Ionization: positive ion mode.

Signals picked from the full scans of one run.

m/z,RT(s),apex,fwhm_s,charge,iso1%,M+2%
438.183,224,1.7e1,4,-,-,-
115.975,224,1.2e1,4,-,-,-
130.968,225,5.1e1,5,-,-,-
158.006,225,2.8e1,6,-,-,-
128.957,226,3.9e1,7,-,-,-
158.001,226,3.0e1,7,-,-,-
186.954,226,2.2e1,7,-,-,-
341.125,228,1.5e1,4,-,-,-
339.045,228,1.4e1,3,-,-,-
1247.125,228,1.0e1,4,-,-,-
110.021,228,1.0e1,4,-,-,-
680.017,228,4.8e1,5,1,62,-
607.555,228,4.1e1,3,-,-,-
634.011,228,3.6e1,4,-,-,-
609.064,228,2.7e1,5,-,-,-
604.089,228,2.7e1,6,-,-,-
318.191,228,2.3e1,4,-,-,-
177.052,228,2.3e1,4,-,-,-
406.140,230,5.8e1,6,-,-,-
728.164,230,3.7e1,2,-,-,-
1215.136,230,2.9e1,7,-,-,-
141.959,230,2.9e1,4,-,-,-
407.153,230,1.8e1,5,-,-,-
263.125,230,1.3e1,4,-,-,-
338.530,231,2.9e1,5,-,-,-
605.077,231,2.1e1,6,-,-,-
603.085,232,6.1e1,7,-,-,-
608.560,232,3.9e1,5,-,-,-
123.124,232,1.3e1,3,-,-,-
207.135,232,5.3e1,4,-,-,-
1199.129,232,3.2e1,3,-,-,-
1726.286,232,2.2e1,2,-,-,-
1184.138,232,1.6e1,4,-,-,-
548.118,233,5.7e1,4,-,-,-
592.072,233,4.6e1,3,-,-,-
597.117,233,2.5e1,5,-,-,-
588.101,233,2.2e1,4,-,-,-
130.012,233,1.2e1,8,-,-,-
215.071,234,3.9e1,3,-,-,-
328.019,234,3.4e1,3,-,-,-
458.208,234,3.0e1,3,-,-,-
1230.144,235,1.3e1,4,-,-,-
209.152,235,5.8e1,3,-,-,-
1276.125,235,4.7e1,2,-,-,-
334.024,237,1.7e1,4,-,-,-
788.163,237,1.3e1,3,-,-,-
640.231,238,5.1e1,4,-,-,-
727.145,238,6.1e1,4,-,-,-
130.971,239,4.1e1,18,-,-,-
145.938,239,1.1e1,5,-,-,-
186.955,240,2.7e1,8,-,-,-
112.021,240,1.2e1,7,-,-,-
111.020,241,1.9e1,4,-,-,-
141.965,241,3.0e1,4,-,-,-
409.165,241,1.7e1,2,-,-,-
357.098,242,3.0e1,4,-,-,-
263.131,242,2.0e1,4,-,-,-
644.246,242,1.4e1,2,-,-,-
154.992,242,1.2e1,5,-,-,-
147.044,242,1.0e1,5,-,-,-
128.953,242,3.4e1,23,-,-,-
587.092,244,6.4e1,4,-,-,-
433.092,244,5.0e1,4,-,-,-
925.144,244,2.5e1,2,-,-,-
728.164,245,6.6e1,3,-,-,-
342.055,245,2.5e1,4,-,-,-
463.179,245,1.4e1,7,-,-,-
361.036,245,2.7e1,3,-,-,-
612.125,246,4.7e1,4,-,-,-
640.226,246,2.6e1,3,-,-,-
471.065,247,3.5e1,3,-,-,-
643.086,247,1.1e1,4,-,-,-
581.117,248,2.0e1,4,-,-,-
102.023,248,1.0e1,6,-,-,-
549.120,249,1.7e1,4,-,-,-
550.122,249,1.1e1,4,-,-,-
568.306,249,4.4e1,3,-,-,-
1131.225,249,2.7e1,3,-,-,-
664.030,250,4.4e1,3,-,-,-
591.564,250,3.4e1,3,-,-,-
610.217,250,2.9e1,6,-,-,-
141.055,250,2.0e1,2,-,-,-
900.557,250,1.9e1,3,-,-,-
660.020,250,1.5e1,4,-,-,-
1151.182,250,5.2e1,3,-,-,-
1748.209,250,3.0e1,4,-,-,-
594.086,250,1.9e1,4,-,-,-
331.036,251,1.4e1,5,-,-,-
155.070,251,1.7e1,3,-,-,-
110.020,251,1.0e1,8,-,-,-
611.127,252,4.5e1,4,-,-,-
323.985,252,1.4e1,3,-,-,-
141.962,253,3.1e1,10,-,-,-
634.178,253,5.1e1,3,-,-,-
130.970,253,4.7e1,6,-,-,-
757.159,254,5.1e1,4,-,-,-
112.020,254,1.1e1,9,-,-,-
389.156,254,1.5e1,3,-,-,-
452.199,256,1.3e1,5,-,-,-
738.011,256,1.8e1,3,-,-,-
237.036,256,1.4e1,3,-,-,-
102.018,256,1.2e1,4,-,-,-
1837.237,257,6.4e1,4,-,-,-
651.044,257,6.2e1,3,-,-,-
1213.179,257,5.0e1,3,-,-,-
1190.217,257,3.3e1,3,-,-,-
558.214,257,2.7e1,4,-,-,-
450.079,257,1.3e1,3,-,-,-
621.080,257,1.0e1,4,-,-,-
529.017,258,4.6e1,4,-,-,-
619.088,258,3.9e1,3,-,-,-
582.104,259,1.3e1,3,-,-,-
151.038,259,1.1e1,4,-,-,-
158.003,260,3.3e1,15,-,-,-
186.952,260,3.0e1,3,-,-,-
452.183,260,1.8e1,4,-,-,-
209.076,260,1.6e1,3,-,-,-
130.013,261,2.0e1,6,-,-,-
112.021,261,1.5e1,6,-,-,-
111.981,262,1.1e1,3,-,-,-
114.978,262,1.0e1,3,-,-,-
105.038,263,5.6e1,2,-,-,-
593.097,263,2.7e1,2,-,-,-
798.081,263,2.4e1,3,-,-,-
759.879,263,4.0e1,4,-,-,-
664.033,263,3.7e1,3,-,-,-
762.784,263,1.3e1,3,-,-,-
761.137,264,3.3e1,4,-,-,-
542.179,264,2.5e1,4,-,-,-
773.134,264,1.9e1,5,-,-,-
1434.148,264,2.7e1,2,-,-,-
130.968,265,3.9e1,7,-,-,-
1304.154,265,3.5e1,2,-,-,-
665.049,265,1.2e1,5,-,-,-
819.136,265,6.3e1,3,1,45,-
663.082,265,4.0e1,3,-,-,-
628.958,265,3.9e1,3,-,-,-
1465.146,265,3.0e1,2,1,55,-
1249.247,265,2.1e1,4,-,-,-
801.121,266,3.9e1,4,1,53,-
177.058,266,1.4e1,2,-,-,-
804.016,267,1.8e1,3,-,-,-
209.080,268,2.8e1,4,-,-,-
112.022,268,1.2e1,3,-,-,-
141.960,268,3.3e1,15,-,-,-
209.073,268,1.9e1,5,-,-,-
110.022,268,1.4e1,3,-,-,-
169.984,268,1.1e1,5,-,-,-
736.693,269,3.6e1,4,-,-,-
186.954,269,2.6e1,7,-,-,-
128.955,269,4.3e1,22,-,-,-
465.070,269,3.1e1,4,-,-,-
737.682,269,1.4e1,3,-,-,-
130.012,271,1.7e1,11,-,-,-
332.204,272,5.6e1,3,-,-,-
158.005,272,3.5e1,17,-,-,-
110.024,272,1.3e1,5,-,-,-
177.052,272,1.2e1,5,-,-,-
158.002,272,3.1e1,5,-,-,-
100.516,272,1.3e1,5,-,-,-
111.989,273,1.3e1,6,-,-,-
496.187,274,4.8e1,4,-,-,-
609.148,274,5.1e1,2,-,-,-
141.962,275,4.1e1,10,-,-,-
111.022,275,3.1e1,18,-,-,-
789.135,275,2.4e1,4,-,-,-
302.199,276,4.4e1,3,-,-,-
596.133,276,3.9e1,5,-,-,-
577.119,276,3.7e1,10,-,-,-
186.958,276,3.1e1,13,-,-,-
461.738,276,3.7e1,2,-,-,-
110.025,277,1.3e1,5,-,-,-
581.104,277,2.8e1,4,-,-,-
612.132,277,1.0e1,4,-,-,-
163.134,278,4.1e1,3,-,-,-
345.151,278,1.6e1,5,-,-,-
100.511,278,1.0e1,5,-,-,-
312.112,279,5.4e1,5,-,-,-
233.078,279,5.3e1,4,-,-,-
193.087,279,2.3e1,4,-,-,-
437.957,279,1.7e1,3,-,-,-
552.209,279,2.4e1,2,-,-,-
175.076,279,1.5e1,3,-,-,-
539.184,280,5.0e1,3,-,-,-
609.139,280,6.2e1,3,-,-,-
303.040,281,5.3e1,4,-,-,-
374.991,281,2.1e1,5,-,-,-
754.212,283,2.5e1,3,-,-,-
533.163,284,2.7e1,5,-,-,-
130.970,284,4.8e1,38,-,-,-
735.846,284,2.5e1,4,-,-,-
655.136,285,4.2e1,5,-,-,-
111.025,285,3.7e1,16,-,-,-
833.189,285,1.2e1,3,-,-,-
699.349,285,1.1e1,3,-,-,-
145.933,285,1.3e1,7,-,-,-
102.018,286,1.5e1,7,-,-,-
112.021,286,1.7e1,4,-,-,-
156.962,287,1.2e1,4,-,-,-
128.958,287,4.0e1,9,-,-,-
343.099,287,1.9e1,5,-,-,-
577.118,289,6.0e1,13,-,-,-
111.022,289,3.2e1,4,-,-,-
624.225,289,1.9e1,4,-,-,-
110.023,289,1.2e1,16,-,-,-
158.002,289,2.5e1,4,-,-,-
758.293,290,2.0e1,4,-,-,-
374.986,290,6.5e1,3,-,-,-
165.055,290,4.3e1,3,-,-,-
855.072,290,4.1e1,4,-,-,-
854.082,290,4.0e1,4,-,-,-
479.070,291,1.6e1,2,-,-,-
817.129,291,1.1e1,4,-,-,-
1596.177,291,3.3e1,3,-,-,-
802.574,291,2.5e1,6,-,-,-
1542.309,292,3.8e1,4,-,-,-
1624.220,292,2.2e1,4,-,-,-
764.116,292,1.9e1,4,-,-,-
1233.235,292,1.9e1,2,-,-,-
195.065,292,1.9e1,4,-,-,-
102.023,292,1.4e1,9,-,-,-
433.080,292,1.3e1,6,-,-,-
1564.195,292,4.5e1,4,-,-,-
1511.293,292,4.1e1,3,-,-,-
798.100,292,3.9e1,5,-,-,-
1263.244,292,3.8e1,2,-,-,-
1543.285,292,3.0e1,4,-,-,-
414.036,292,2.4e1,4,-,-,-
1567.194,292,2.4e1,3,-,-,-
1594.188,293,4.7e1,5,1,115,-
770.134,293,6.0e1,4,-,-,-
797.608,293,4.1e1,4,-,-,-
809.110,293,4.0e1,3,-,-,-
785.134,293,3.3e1,4,-,-,-
870.061,293,1.4e1,4,-,-,-
946.214,294,2.4e1,3,-,-,-
626.126,294,1.6e1,5,-,-,-
792.257,294,1.2e1,4,-,-,-
819.122,294,1.2e1,6,-,-,-
509.098,295,6.3e1,3,-,-,-
641.139,295,1.9e1,3,-,-,-
626.242,295,1.6e1,4,-,-,-
851.187,295,4.7e1,3,-,-,-
463.099,295,3.7e1,4,-,-,-
852.204,295,1.6e1,3,-,-,-
301.066,296,6.3e1,4,-,-,-
319.035,296,1.1e1,3,-,-,-
624.236,297,2.7e1,7,-,-,-
321.044,297,2.3e1,4,-,-,-
130.011,297,1.7e1,9,-,-,-
579.134,297,5.7e1,3,-,-,-
111.991,297,1.6e1,5,-,-,-
495.102,298,5.1e1,3,-,-,-
186.957,298,3.6e1,22,-,-,-
356.105,298,1.6e1,4,-,-,-
355.107,299,5.1e1,4,-,-,-
128.956,300,5.0e1,8,-,-,-
976.247,300,1.3e1,3,-,-,-
115.973,300,1.2e1,4,-,-,-
189.089,301,4.4e1,3,-,-,-
207.098,301,3.6e1,3,-,-,-
738.035,302,2.2e1,5,-,-,-
112.020,303,2.2e1,11,-,-,-
589.148,304,4.8e1,3,-,-,-
154.988,304,2.0e1,7,-,-,-
579.134,305,4.1e1,5,-,-,-
596.150,305,2.2e1,4,-,-,-
347.066,306,5.1e1,3,-,-,-
158.004,306,3.5e1,19,-,-,-
401.133,306,1.0e1,4,-,-,-
113.969,306,5.9e1,53,-,-,-
127.043,306,1.2e1,4,-,-,-
143.962,306,1.0e1,5,-,-,-
317.018,307,5.1e1,3,-,-,-
594.227,307,2.5e1,9,-,-,-
595.127,308,6.3e1,2,-,-,-
128.958,308,4.0e1,7,-,-,-
191.139,308,2.1e1,3,-,-,-
787.134,308,5.8e1,4,-,-,-
159.966,308,1.6e1,3,-,-,-
110.023,308,1.3e1,14,-,-,-
648.058,308,1.0e1,3,-,-,-
128.953,309,4.3e1,12,-,-,-
184.980,309,1.2e1,3,-,-,-
655.158,309,1.5e1,4,-,-,-
112.963,309,1.5e1,6,-,-,-
803.184,310,2.2e1,5,-,-,-
156.974,310,1.5e1,4,-,-,-
799.111,311,4.7e1,3,-,-,-
102.019,311,1.9e1,12,-,-,-
114.974,311,1.0e1,6,-,-,-
640.166,311,2.9e1,6,-,-,-
102.014,311,1.3e1,8,-,-,-
520.162,312,3.6e1,4,-,-,-
477.257,312,3.6e1,2,-,-,-
112.017,312,1.9e1,3,-,-,-
357.119,313,4.5e1,2,-,-,-
509.111,313,1.4e1,5,-,-,-
169.974,313,1.1e1,8,-,-,-
191.142,314,5.0e1,3,-,-,-
263.963,314,3.4e1,3,-,-,-
186.957,314,3.3e1,8,-,-,-
451.981,314,1.8e1,3,-,-,-
115.970,315,1.6e1,6,-,-,-
857.139,316,1.2e1,4,-,-,-
163.039,316,2.1e1,3,-,-,-
159.967,316,1.0e1,6,-,-,-
731.197,317,2.5e1,3,-,-,-
1242.279,317,1.7e1,4,-,-,-
988.190,318,6.0e1,3,-,-,-
401.138,318,4.3e1,7,-,-,-
1007.153,318,2.8e1,3,-,-,-
787.165,318,2.3e1,4,-,-,-
636.001,318,1.8e1,4,-,-,-
141.962,318,3.5e1,29,-,-,-
747.179,318,1.5e1,3,-,-,-
523.208,318,1.4e1,3,-,-,-
592.016,319,6.1e1,4,-,-,-
522.222,319,5.3e1,5,-,-,-
757.142,319,2.8e1,3,-,-,-
831.117,319,2.5e1,7,-,-,-
509.098,319,2.1e1,5,-,-,-
565.135,319,1.8e1,4,-,-,-
508.091,320,3.2e1,4,-,-,-
861.087,320,2.1e1,4,-,-,-
846.160,320,1.8e1,4,-,-,-
111.989,320,1.4e1,3,-,-,-
143.038,320,1.0e1,4,-,-,-
845.144,321,4.3e1,4,-,-,-
209.154,321,3.1e1,4,-,-,-
137.098,321,2.5e1,4,-,-,-
102.019,322,1.7e1,8,-,-,-
815.145,322,1.6e1,5,-,-,-
341.118,322,1.3e1,4,-,-,-
111.023,323,4.7e1,36,-,-,-
115.963,323,1.2e1,4,-,-,-
186.956,323,3.8e1,4,-,-,-
110.023,324,1.6e1,10,-,-,-
100.513,324,1.1e1,12,-,-,-
835.196,324,4.6e1,3,-,-,-
520.193,324,2.5e1,4,-,-,-
185.116,324,1.2e1,5,-,-,-
182.974,325,1.3e1,6,-,-,-
143.043,325,1.0e1,3,-,-,-
449.081,326,2.1e1,3,-,-,-
112.964,326,1.1e1,6,-,-,-
117.962,326,1.1e1,4,-,-,-
261.070,327,1.4e1,3,-,-,-
771.180,327,2.5e1,3,-,-,-
117.939,327,1.2e1,3,-,-,-
659.152,328,6.1e1,4,-,-,-
158.002,328,3.6e1,7,-,-,-
130.970,329,6.5e1,71,-,-,-
491.089,329,2.9e1,6,-,-,-
158.006,330,3.4e1,7,-,-,-
111.990,330,1.9e1,12,-,-,-
834.139,330,1.2e1,4,-,-,-
331.068,331,5.1e1,3,-,-,-
771.162,331,3.4e1,5,-,-,-
963.195,331,2.2e1,4,-,-,-
714.153,332,3.6e1,4,-,-,-
711.142,332,2.7e1,3,-,-,-
177.057,332,2.0e1,5,-,-,-
141.962,333,3.9e1,8,-,-,-
102.020,333,2.4e1,10,-,-,-
119.054,333,1.0e1,3,-,-,-
836.194,333,3.0e1,4,-,-,-
112.019,333,2.0e1,14,-,-,-
715.140,334,3.3e1,2,-,-,-
557.134,334,4.3e1,2,-,-,-
130.009,334,1.8e1,7,-,-,-
317.238,335,4.5e1,5,-,-,-
115.972,337,1.7e1,10,-,-,-
169.980,337,1.4e1,8,-,-,-
171.993,337,1.1e1,6,-,-,-
401.133,338,1.5e1,9,-,-,-
112.022,338,2.1e1,6,-,-,-
130.013,338,1.6e1,10,-,-,-
720.180,339,4.4e1,5,-,-,-
599.262,339,6.6e1,4,-,-,-
186.956,339,4.2e1,6,-,-,-
743.178,339,2.7e1,4,-,-,-
767.226,339,1.4e1,3,-,-,-
766.243,340,3.4e1,4,-,-,-
115.966,340,1.6e1,8,-,-,-
112.962,340,1.3e1,3,-,-,-
158.003,341,3.3e1,7,-,-,-
102.020,342,1.9e1,3,-,-,-
998.221,342,1.0e1,4,-,-,-
773.189,343,4.9e1,5,-,-,-
579.101,345,4.1e1,5,-,-,-
285.159,345,2.0e1,3,-,-,-
112.017,345,2.3e1,4,-,-,-
154.986,345,1.7e1,7,-,-,-
111.989,345,1.7e1,6,-,-,-
130.013,345,1.7e1,10,-,-,-
102.094,345,1.0e1,7,-,-,-
213.142,346,5.4e1,4,-,-,-
331.067,347,3.5e1,6,-,-,-
413.016,347,2.9e1,3,-,-,-
